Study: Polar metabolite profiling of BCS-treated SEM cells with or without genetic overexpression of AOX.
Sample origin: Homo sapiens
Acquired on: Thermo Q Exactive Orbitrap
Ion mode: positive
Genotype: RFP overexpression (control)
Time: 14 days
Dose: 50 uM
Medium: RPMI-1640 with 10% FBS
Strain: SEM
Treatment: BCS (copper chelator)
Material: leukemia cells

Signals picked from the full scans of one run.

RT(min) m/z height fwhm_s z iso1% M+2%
7.32 328.010 8.4e4 154 - - -
7.32 377.164 8.0e4 45 - - -
7.32 309.040 7.9e4 7 - - -
7.32 169.122 7.9e4 27 - - -
7.32 537.165 7.8e4 60 - - -
7.32 89.071 7.7e4 12 - - -
7.32 487.126 7.3e4 10 - - -
7.32 372.137 7.1e4 10 - - -
7.32 312.113 6.5e4 56 - - -
7.32 193.001 6.3e4 48 - - -
7.32 127.061 5.8e4 9 - - -
7.32 388.252 4.6e4 36 - - -
7.32 832.233 4.4e4 21 - - -
7.32 498.279 4.4e4 9 - - -
7.32 215.138 4.0e4 6 - - -
7.35 116.038 3.7e5 16 - - -
7.35 121.087 2.1e5 12 - - -
7.35 157.097 2.0e5 18 - - -
7.35 116.062 1.9e5 15 - - -
7.35 158.092 1.8e5 13 - - -
7.35 321.127 1.2e5 16 - - -
7.35 393.288 1.1e5 78 - - -
7.35 359.252 8.3e4 18 - - -
7.35 87.044 7.5e4 15 - - -
7.35 421.320 7.5e4 36 - - -
7.35 261.242 7.0e4 30 - - -
7.35 112.087 5.7e4 32 - - -
7.35 160.034 5.4e4 6 - - -
7.35 207.159 5.4e4 12 - - -
7.37 116.104 4.3e5 10 - - -
7.37 116.078 3.3e5 10 - - -
7.37 116.063 3.2e5 12 - - -
7.37 71.068 3.1e5 15 - - -
7.37 117.076 2.6e5 16 - - -
7.37 146.117 1.9e5 12 - - -
7.37 154.044 1.7e5 72 - - -
7.37 122.089 1.7e5 16 - - -
7.37 172.152 1.7e5 191 - - -
7.37 356.121 1.6e5 15 - - -
7.37 115.039 1.5e5 19 - - -
7.37 506.345 1.1e5 12 - - -
7.37 202.180 1.0e5 127 - - -
7.37 354.200 1.0e5 18 - - -
7.37 157.169 1.0e5 72 - - -
7.37 131.162 9.8e4 72 - - -
7.37 228.086 8.9e4 9 - - -
7.37 138.091 8.2e4 22 - - -
7.37 452.319 8.2e4 57 - - -
7.37 358.116 7.7e4 7 - - -
7.37 358.366 7.5e4 33 - - -
7.37 310.175 6.9e4 13 - - -
7.37 384.293 6.7e4 29 - - -
7.37 134.117 5.8e4 12 - - -
7.37 227.200 5.6e4 30 - - -
7.37 71.073 5.4e4 12 - - -
7.37 267.195 5.1e4 15 - - -
7.40 384.151 5.3e5 12 1 11 -
7.40 294.053 3.5e5 191 - - -
7.40 203.138 2.8e5 10 - - -
7.40 163.075 1.9e5 110 - - -
7.40 778.507 1.4e5 19 - - -
7.40 213.123 1.1e5 150 - - -
7.40 440.941 1.1e5 9 - - -
7.40 115.094 9.7e4 50 - - -
7.40 457.302 7.9e4 109 - - -
7.40 279.092 7.8e4 163 - - -
7.40 685.195 6.8e4 72 - - -
7.40 180.102 6.6e4 12 - - -
7.40 648.456 5.8e4 16 - - -
7.40 326.252 4.9e4 18 - - -
7.42 241.154 5.7e5 18 1 15 -
7.42 144.138 1.5e5 314 - - -
7.42 212.149 4.6e4 7 - - -
7.42 448.348 4.6e4 12 - - -
7.42 252.008 4.1e4 18 - - -
7.45 116.102 1.8e5 9 - - -
7.45 308.132 1.2e5 18 - - -
7.45 233.174 9.3e4 47 - - -
7.45 319.062 7.8e4 32 - - -
7.45 279.179 7.1e4 32 - - -
7.45 123.099 6.2e4 95 - - -
7.45 116.107 6.2e4 54 - - -
7.45 197.044 5.3e4 18 - - -
7.45 389.029 5.3e4 19 - - -
7.47 285.057 4.1e5 19 - - -
7.47 130.122 1.4e5 45 - - -
7.47 456.160 8.4e4 10 - - -
7.47 107.070 6.1e4 47 - - -
7.47 236.997 5.1e4 39 - - -
7.50 391.126 9.1e4 62 - - -
7.50 323.107 8.2e4 16 - - -
7.50 301.030 8.2e4 16 - - -
7.50 352.319 7.6e4 63 - - -
7.50 759.212 7.5e4 213 - - -
7.50 176.139 7.4e4 36 - - -
7.50 139.018 5.9e4 44 - - -
7.50 368.262 4.7e4 20 - - -
7.50 788.607 4.6e4 29 - - -
7.50 139.988 4.3e4 48 - - -
7.50 272.137 3.9e4 23 - - -
